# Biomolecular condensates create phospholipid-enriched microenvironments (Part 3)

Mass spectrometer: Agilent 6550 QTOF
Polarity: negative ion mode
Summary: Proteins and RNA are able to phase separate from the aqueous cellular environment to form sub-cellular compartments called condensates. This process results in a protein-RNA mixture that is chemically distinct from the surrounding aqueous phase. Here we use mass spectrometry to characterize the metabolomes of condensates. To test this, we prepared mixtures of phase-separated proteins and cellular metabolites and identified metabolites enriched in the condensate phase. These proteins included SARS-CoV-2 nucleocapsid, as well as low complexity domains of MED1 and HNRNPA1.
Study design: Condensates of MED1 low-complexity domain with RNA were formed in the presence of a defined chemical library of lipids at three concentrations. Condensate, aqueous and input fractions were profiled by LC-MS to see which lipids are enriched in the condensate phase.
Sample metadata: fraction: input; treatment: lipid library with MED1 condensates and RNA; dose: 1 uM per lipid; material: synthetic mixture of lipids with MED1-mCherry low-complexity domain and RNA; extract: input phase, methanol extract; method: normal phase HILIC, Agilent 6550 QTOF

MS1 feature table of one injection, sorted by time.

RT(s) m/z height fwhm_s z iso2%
543 141.066 1.2e4 18 - -
543 166.017 1.2e4 14 - -
543 282.028 9.2e3 34 - -
543 634.062 8.8e3 28 - -
543 287.006 7.9e3 21 - -
543 647.062 7.8e3 5 - -
544 370.057 1.3e4 26 - -
544 722.997 9.3e3 10 - -
544 468.023 9.1e3 28 - -
544 301.020 8.9e3 13 - -
544 431.011 8.6e3 18 - -
544 451.010 8.3e3 26 - -
544 270.007 7.5e3 25 - -
544 366.019 7.4e3 13 - -
545 703.008 1.5e4 11 1 79
545 418.075 1.3e4 43 - -
545 190.999 1.2e4 17 - -
545 283.013 8.0e3 24 - -
545 483.027 7.2e3 11 - -
546 707.011 9.5e3 15 - -
546 453.007 7.3e3 21 - -
547 195.906 3.0e4 84 - -
547 302.009 1.3e4 23 - -
547 426.993 1.1e4 15 - -
547 720.995 1.1e4 8 - -
547 738.982 9.0e3 11 - -
547 187.998 8.8e3 23 - -
547 304.020 8.1e3 19 - -
547 288.004 7.7e3 6 - -
548 173.958 3.3e4 76 - -
548 464.976 2.8e4 10 - -
548 699.009 2.6e4 9 1 76
548 323.524 1.8e4 53 - -
548 610.071 1.5e4 10 - -
548 305.011 1.0e4 8 - -
548 642.080 9.8e3 6 - -
548 1067.003 9.7e3 7 - -
548 268.014 9.5e3 27 - -
548 1045.022 9.1e3 6 - -
548 469.008 8.7e3 8 - -
548 218.945 8.5e3 19 - -
548 395.244 8.5e3 26 - -
548 429.018 8.2e3 23 - -
548 408.869 8.2e3 19 - -
548 753.055 7.2e3 4 - -
548 224.020 6.6e3 9 - -
549 716.996 3.3e4 11 1 92
549 424.989 1.5e4 6 - -
549 196.904 1.4e4 36 - -
549 216.996 1.0e4 15 - -
549 269.005 9.8e3 17 - -
549 667.123 9.3e3 5 - -
549 181.026 8.0e3 24 - -
549 297.007 7.7e3 24 - -
549 318.009 7.4e3 11 - -
549 298.023 7.2e3 7 - -
549 1065.010 7.0e3 6 - -
550 220.989 2.3e4 73 - -
550 890.962 1.6e4 12 - -
550 892.962 1.4e4 11 - -
550 413.021 1.4e4 52 - -
550 215.347 1.4e4 28 - -
550 520.979 1.2e4 5 - -
550 632.071 9.7e3 17 - -
550 139.014 9.3e3 15 - -
550 528.957 8.8e3 7 - -
550 894.961 7.8e3 7 - -
550 485.013 7.3e3 22 - -
550 237.147 7.2e3 23 - -
550 208.023 6.6e3 6 - -
551 154.948 3.6e4 89 - -
551 265.146 1.8e4 69 - -
551 285.995 1.0e4 14 - -
551 384.960 9.3e3 9 - -
551 473.017 9.2e3 26 - -
551 444.996 7.8e3 9 - -
551 299.011 6.8e3 9 - -
551 740.977 6.8e3 10 - -
551 258.016 6.5e3 8 - -
552 546.955 1.4e4 12 - -
552 358.054 9.5e3 27 - -
552 556.968 8.1e3 7 - -
552 379.012 6.3e3 10 - -
553 215.013 3.9e4 57 - -
553 247.057 3.1e4 12 - -
553 333.029 1.6e4 30 - -
553 353.211 1.3e4 10 - -
553 304.077 1.3e4 10 - -
553 238.984 1.2e4 10 - -
553 269.212 1.0e4 10 - -
553 304.017 9.7e3 8 - -
553 523.000 8.1e3 10 - -
553 558.924 8.1e3 6 - -
553 493.018 7.8e3 23 - -
553 216.013 7.3e3 13 - -
553 114.934 7.2e3 5 - -
553 499.017 7.1e3 18 - -
553 517.029 7.1e3 15 - -
553 215.680 7.0e3 11 - -
553 210.009 6.8e3 4 - -
554 350.914 3.1e4 11 - -
554 247.940 2.6e4 68 - -
554 493.077 2.4e4 9 - -
554 304.115 2.1e4 28 - -
554 419.032 1.9e4 49 - -
554 258.921 1.8e4 20 - -
554 334.016 1.8e4 54 - -
554 338.010 1.8e4 24 - -
554 260.089 1.5e4 8 - -
554 335.902 1.5e4 8 - -
554 272.885 1.4e4 27 - -
554 324.918 1.3e4 42 - -
554 278.184 1.3e4 53 - -
554 349.920 1.0e4 9 - -
554 192.911 9.8e3 28 - -
554 332.023 9.6e3 21 - -
554 206.017 8.9e3 26 - -
554 622.924 8.8e3 5 - -
554 182.015 8.5e3 8 - -
555 352.216 3.2e4 93 - -
555 275.050 2.7e4 17 - -
555 454.000 2.6e4 23 1 -
555 430.835 2.3e4 7 - -
555 287.088 1.8e4 13 - -
555 290.005 1.8e4 20 - -
555 474.842 1.7e4 7 - -
555 116.035 1.6e4 26 - -
555 183.003 1.3e4 9 - -
555 345.146 1.3e4 48 - -
555 447.028 1.2e4 22 - -
555 467.140 1.2e4 18 - -
555 497.153 1.1e4 11 - -
555 191.019 1.1e4 7 - -
555 199.098 9.9e3 25 - -
555 281.068 8.0e3 26 - -
555 341.096 7.7e3 5 - -
555 475.015 7.2e3 25 - -
555 202.946 7.2e3 11 - -
556 331.026 3.3e4 9 - -
556 306.962 2.6e4 69 - -
556 419.173 2.2e4 64 - -
556 345.042 2.2e4 26 - -
556 208.935 2.1e4 7 - -
556 247.093 2.0e4 24 - -
556 352.859 1.8e4 8 - -
556 306.908 1.7e4 46 - -
556 339.197 1.4e4 56 - -
556 247.170 1.4e4 54 - -
556 235.923 1.3e4 53 - -
556 288.950 1.2e4 29 - -
556 34.968 1.0e4 29 - -
556 279.195 1.0e4 51 - -
556 376.026 9.6e3 15 - -
557 387.023 3.6e4 31 - -
557 229.073 2.2e4 6 - -
557 162.077 1.9e4 4 - -
573 523.152 3.0e4 6 - -
573 217.083 2.6e4 6 - -
573 94.994 2.3e4 13 - -
574 284.268 3.1e4 36 - -
574 575.144 3.1e4 7 - -
575 61.988 2.4e4 14 - -
577 252.015 3.5e4 14 - -
577 176.935 3.5e4 12 - -
577 131.035 3.2e4 16 - -
577 323.021 2.8e4 11 - -
577 344.039 2.5e4 11 - -
577 256.236 2.5e4 12 - -
577 98.957 2.1e4 8 - -
577 253.003 1.9e4 9 - -
579 247.094 3.5e4 12 - -
579 141.017 3.0e4 14 - -
579 171.139 2.2e4 9 - -
579 405.158 2.0e4 9 - -
579 311.901 1.9e4 4 - -
580 170.082 3.3e4 12 - -
580 293.891 2.6e4 9 - -
580 379.251 2.5e4 11 - -
580 199.170 2.4e4 15 - -
580 123.044 2.4e4 5 - -
580 190.035 2.4e4 11 - -
580 373.009 2.3e4 9 - -
580 351.220 2.3e4 10 - -
580 341.004 2.2e4 9 - -
580 156.003 2.1e4 10 - -
580 294.890 1.9e4 4 - -
581 174.041 3.1e4 12 - -
581 241.217 2.5e4 14 - -
581 132.031 2.1e4 7 - -
582 333.036 2.1e4 6 - -
582 316.042 2.0e4 7 - -
583 185.057 2.6e4 13 - -
583 618.187 2.5e4 4 - -
583 211.134 1.9e4 8 - -
586 916.275 2.4e4 6 - -
588 144.547 3.8e4 14 - -
589 288.300 3.3e4 8 - -
594 138.986 2.3e4 18 - -
594 328.995 1.7e4 7 - -
595 618.186 2.0e4 7 - -
595 361.001 1.8e4 4 - -
595 237.048 1.6e4 4 - -
596 358.021 3.1e4 9 - -
596 220.989 1.8e4 13 - -
596 168.992 1.8e4 11 - -
596 160.025 1.6e4 9 - -
597 404.063 2.2e4 12 - -
597 244.988 1.6e4 10 - -
597 274.076 1.6e4 10 - -
598 288.998 3.6e4 11 - -
598 465.035 3.0e4 10 - -
598 157.123 2.7e4 15 - -
598 407.020 2.0e4 11 - -
598 612.207 1.9e4 10 - -
598 116.036 1.7e4 5 - -
599 303.185 2.1e4 7 - -
599 171.139 2.1e4 14 - -
599 211.134 2.0e4 11 - -
599 303.004 1.5e4 6 - -
600 433.013 2.3e4 11 - -
600 156.003 2.1e4 13 - -
600 234.994 1.9e4 13 - -
600 143.108 1.9e4 11 - -
601 252.015 3.5e4 18 - -
601 365.062 3.0e4 14 - -
601 207.139 2.7e4 38 - -
601 141.017 2.7e4 15 - -
601 379.252 2.6e4 14 - -
601 256.236 2.4e4 15 - -
601 384.077 2.4e4 12 - -
601 132.031 2.0e4 10 - -
601 294.179 1.6e4 9 - -
601 269.139 1.6e4 10 - -
601 311.173 1.6e4 9 - -
602 170.083 3.5e4 15 - -
602 174.041 3.2e4 17 - -
602 241.217 2.9e4 16 - -
602 405.158 2.6e4 12 - -
602 252.915 2.5e4 16 - -
602 190.034 2.5e4 7 - -
602 294.890 2.1e4 8 - -
602 387.024 2.0e4 11 - -
602 311.901 2.0e4 8 - -
602 173.958 1.7e4 10 - -
602 247.940 1.7e4 6 - -
602 194.990 1.7e4 11 - -
603 131.035 3.3e4 19 - -
603 154.948 2.7e4 16 - -
603 351.220 2.5e4 14 - -
603 94.981 2.5e4 16 - -
603 293.891 2.5e4 10 - -
603 341.004 2.3e4 15 - -
603 199.170 2.3e4 15 - -
603 61.988 2.0e4 15 - -
603 44.997 1.7e4 10 - -
605 186.974 3.3e4 38 - -
605 373.010 2.8e4 14 - -
605 619.171 2.4e4 7 - -
605 94.994 2.2e4 14 - -
605 127.076 1.9e4 13 - -
609 919.228 3.0e4 5 - -
611 418.964 3.0e4 6 - -
624 418.963 2.8e4 4 - -
625 262.069 3.9e4 5 - -
625 130.944 3.8e4 4 - -
625 392.010 3.7e4 6 - -
626 335.046 3.9e4 5 - -
626 343.996 3.5e4 5 - -
663 96.976 3.8e4 63 - -
663 242.904 3.7e4 17 - -
663 244.954 2.8e4 12 - -
663 181.940 2.1e4 10 - -
664 318.885 3.4e4 15 - -
664 424.854 3.1e4 14 - -
664 564.794 2.5e4 10 - -
665 141.067 3.7e4 8 - -
665 185.057 2.9e4 6 - -
665 426.850 1.9e4 5 - -
666 484.821 2.3e4 12 - -
667 234.158 2.2e4 16 - -
669 482.825 3.3e4 20 - -
672 285.914 3.2e4 22 - -
672 480.829 2.9e4 17 - -
672 144.990 2.4e4 13 - -
673 344.881 3.7e4 24 - -
673 224.948 2.8e4 23 - -
674 283.918 3.2e4 23 - -
675 175.073 3.5e4 6 - -
682 156.997 3.7e4 72 - -
682 162.984 2.7e4 36 - -
683 323.186 2.4e4 26 - -
684 61.988 2.7e4 20 - -
684 561.032 2.6e4 14 - -
685 417.064 3.0e4 40 - -
685 85.008 2.5e4 13 - -
687 144.990 3.0e4 26 - -
690 141.017 3.2e4 94 - -
694 222.952 2.7e4 22 - -
696 919.228 3.0e4 83 - -
703 200.950 3.4e4 69 - -
705 428.169 3.3e4 6 - -
710 405.024 2.6e4 14 - -
711 130.944 2.8e4 39 - -
719 123.043 2.6e4 18 - -
736 123.043 2.5e4 5 - -
740 405.024 2.6e4 45 - -
746 96.976 2.8e4 29 - -
746 310.174 2.8e4 33 - -
751 185.082 2.4e4 10 - -
754 123.043 2.8e4 12 - -
762 370.062 2.8e4 62 - -
769 352.052 3.2e4 220 - -
803 370.062 2.6e4 15 - -
806 261.073 3.0e4 179 - -
820 123.044 2.8e4 13 - -
858 117.019 2.9e4 29 - -
868 607.132 2.5e4 10 - -
890 123.044 2.8e4 24 - -
912 261.073 2.6e4 36 - -
922 316.044 3.9e4 237 - -
926 487.050 3.3e4 152 - -
933 607.132 3.2e4 110 - -
942 185.082 2.5e4 8 - -
946 117.019 3.1e4 83 - -
947 595.019 2.6e4 31 - -
968 117.019 2.8e4 23 - -
994 484.879 3.3e4 59 - -
1002 379.909 2.9e4 46 - -
1008 272.937 3.5e4 87 - -
1028 261.073 2.9e4 39 - -
1030 123.044 3.2e4 59 - -
1040 340.001 2.6e4 25 - -
1040 226.990 1.1e4 13 - -
1042 127.077 2.8e4 26 - -
1042 453.998 2.1e4 21 - -
1043 172.070 2.1e4 21 - -
1043 300.005 1.1e4 10 - -
1043 737.047 1.0e4 84 - -
1044 405.159 3.4e4 24 - -
1045 283.264 3.2e4 129 - -
1045 468.014 1.0e4 15 - -
1045 389.164 7.1e3 12 - -
1046 170.083 1.6e4 19 - -
1046 462.967 6.8e3 27 - -
1046 455.003 6.8e3 13 - -
1047 161.021 8.5e3 16 - -
1047 295.183 6.2e3 29 - -
1048 227.092 1.2e4 16 - -
1048 281.070 5.7e3 8 - -
1048 115.076 5.6e3 17 - -
1048 211.973 5.4e3 9 - -
1048 271.940 5.2e3 7 - -
1048 224.948 5.0e3 12 - -
1049 461.964 3.3e4 39 - -
1049 116.928 3.0e4 29 - -
1049 257.139 1.1e4 29 - -
1049 75.009 6.6e3 13 - -
1050 467.140 3.5e4 17 1 16
1050 497.151 3.3e4 22 1 19
1050 293.891 1.0e4 29 - -
1050 327.181 7.5e3 35 - -
1050 236.105 7.2e3 16 - -
1050 235.004 6.2e3 26 - -
1050 132.032 5.1e3 5 - -
1050 414.885 4.4e3 19 - -
1051 210.932 2.4e4 16 - -
1051 277.145 8.3e3 31 - -
1051 311.902 8.2e3 23 - -
1051 186.085 7.9e3 40 - -
1051 379.252 6.5e3 24 - -
1051 209.935 6.3e3 12 - -
1051 234.979 5.8e3 13 - -
1051 258.993 5.7e3 6 - -
1051 272.885 5.5e3 13 - -
1052 276.969 3.4e4 17 - -
1052 286.912 2.2e4 18 - -
1052 241.217 1.4e4 92 - -
1052 481.155 1.2e4 21 1 -
1052 100.934 9.9e3 83 - -
1052 294.890 7.4e3 20 - -
1052 297.279 6.0e3 40 - -
1052 249.185 5.5e3 16 - -
1052 283.118 5.4e3 12 - -
1052 408.993 4.9e3 13 - -
1052 391.002 4.8e3 6 - -
1052 287.911 4.2e3 7 - -
1052 235.098 4.1e3 7 - -
1053 235.953 2.4e4 21 - -
1053 359.045 2.2e4 24 1 19
1053 561.112 1.4e4 16 1 -
1053 543.967 1.3e4 39 1 -
1053 545.117 7.7e3 16 - -
1053 308.998 5.4e3 19 - -
1053 543.101 4.5e3 8 - -
1054 288.909 1.0e4 17 - -
1054 312.900 6.8e3 17 - -
1054 437.021 6.3e3 16 - -
1054 192.991 5.4e3 17 - -
1054 430.835 5.3e3 13 - -
1054 276.169 4.4e3 7 - -
